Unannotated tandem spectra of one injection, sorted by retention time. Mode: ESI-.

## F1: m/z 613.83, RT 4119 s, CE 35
strong (>30%): 595.10 613.63 354.41 398.50 557.66 545.24 567.91 592.40 567.10 508.69

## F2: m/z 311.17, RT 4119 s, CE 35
strong (>30%): 183.04 293.13
medium (5-30%): 184.02 311.20 267.11 249.20 269.11 197.14 295.32 247.26

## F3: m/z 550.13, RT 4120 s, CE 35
strong (>30%): 454.44 219.91 514.22 532.23
medium (5-30%): 503.96 201.96 506.90 487.75 505.83 460.12

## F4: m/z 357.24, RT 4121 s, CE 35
strong (>30%): 339.23
medium (5-30%): 341.12 311.07 321.14
weak (<5%): 315.22 342.02 299.43 322.85 313.12 287.66

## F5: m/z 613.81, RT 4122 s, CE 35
strong (>30%): 595.16 569.63
medium (5-30%): 567.12 339.09 586.26 545.91 596.31 517.48 497.76 613.81

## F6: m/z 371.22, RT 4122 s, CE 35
strong (>30%): 353.21
medium (5-30%): 335.06 355.39
weak (<5%): 283.34 325.23 327.90 309.13 337.16 199.01 233.36

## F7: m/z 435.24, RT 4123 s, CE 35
strong (>30%): 417.01 389.21
medium (5-30%): 216.93 400.43 373.63 356.05 371.69 337.26 353.25 376.13

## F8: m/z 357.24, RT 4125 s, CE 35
strong (>30%): 339.28
medium (5-30%): 341.24 311.19 348.08
weak (<5%): 215.21 323.25 340.33 315.37 321.20 285.36

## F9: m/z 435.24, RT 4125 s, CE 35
strong (>30%): 391.56 417.47 353.44 416.86 400.32 389.21 399.27 406.62
medium (5-30%): 392.26 339.24

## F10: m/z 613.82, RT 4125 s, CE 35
strong (>30%): 567.20 595.24 569.04 553.39 598.08 537.12 544.65 530.78 311.12 365.87

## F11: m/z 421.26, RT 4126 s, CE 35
strong (>30%): 357.34 377.29 403.06 339.26 375.05
medium (5-30%): 378.36 385.35 325.45 360.03 381.04

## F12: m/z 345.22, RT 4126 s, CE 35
strong (>30%): 327.33
medium (5-30%): 309.26 300.86 299.23
weak (<5%): 311.22 287.20 167.14 276.89 291.32 302.20

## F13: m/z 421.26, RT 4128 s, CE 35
strong (>30%): 403.39 357.30 375.39
medium (5-30%): 376.81 404.15 376.02 379.31 377.45 341.29 334.05

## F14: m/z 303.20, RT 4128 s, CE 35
strong (>30%): 285.20
weak (<5%): 259.06

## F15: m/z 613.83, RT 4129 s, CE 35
strong (>30%): 584.47 513.20 567.33 569.43 546.27 568.26
medium (5-30%): 523.99 525.17 327.90 574.89

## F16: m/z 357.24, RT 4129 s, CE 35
strong (>30%): 339.27
medium (5-30%): 323.23 341.23 310.98
weak (<5%): 313.16 340.32 329.11 269.18 295.31 289.13

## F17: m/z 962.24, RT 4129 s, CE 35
strong (>30%): 919.46 512.06 959.22 497.56 747.66 745.54 768.99
medium (5-30%): 896.91 944.52 941.67

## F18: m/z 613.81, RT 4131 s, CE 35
strong (>30%): 583.55 568.50
medium (5-30%): 595.41 594.26 570.31 469.27 567.66 416.19 535.44 488.40

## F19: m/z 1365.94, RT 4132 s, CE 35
strong (>30%): 1100.98 923.23

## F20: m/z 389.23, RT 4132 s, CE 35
strong (>30%): 371.27 353.28
medium (5-30%): 372.35 261.14 289.43 339.20 345.17 219.00 320.96 233.06

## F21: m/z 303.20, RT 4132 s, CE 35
strong (>30%): 285.28
weak (<5%): 287.31

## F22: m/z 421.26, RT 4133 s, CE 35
strong (>30%): 403.18 385.07 339.49 374.98 377.71
medium (5-30%): 357.36 358.66 365.09 404.16 376.30

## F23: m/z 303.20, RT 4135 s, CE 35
strong (>30%): 285.20
weak (<5%): 287.30

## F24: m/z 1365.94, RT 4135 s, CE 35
strong (>30%): 1348.01

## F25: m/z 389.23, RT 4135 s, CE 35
strong (>30%): 371.25 343.04 353.41
medium (5-30%): 293.19 345.05 281.16 295.48 205.21 229.22 380.81

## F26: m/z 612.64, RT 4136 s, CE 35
strong (>30%): 533.55 572.21 568.63 451.19 541.20 506.83 595.25 567.21 508.99 556.68

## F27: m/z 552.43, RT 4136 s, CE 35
strong (>30%): 456.16 221.92 516.17 506.04 508.87
medium (5-30%): 507.90 509.51 461.73 514.45 535.26

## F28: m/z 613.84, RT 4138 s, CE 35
strong (>30%): 567.56 605.03 569.79
medium (5-30%): 416.03 356.30 596.38 279.99 199.14 568.19 585.74

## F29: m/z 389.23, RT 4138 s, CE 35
strong (>30%): 371.18 343.16 372.05
medium (5-30%): 353.35 247.25 345.32 357.33 185.18 203.09 261.25

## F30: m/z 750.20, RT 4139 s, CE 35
strong (>30%): 717.00 675.73 704.30 686.07 681.62 663.16 682.64
medium (5-30%): 703.43 735.52 676.62

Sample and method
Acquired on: LTQ-FT (Thermo Fisher Scientific)
This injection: a blank or control run
Data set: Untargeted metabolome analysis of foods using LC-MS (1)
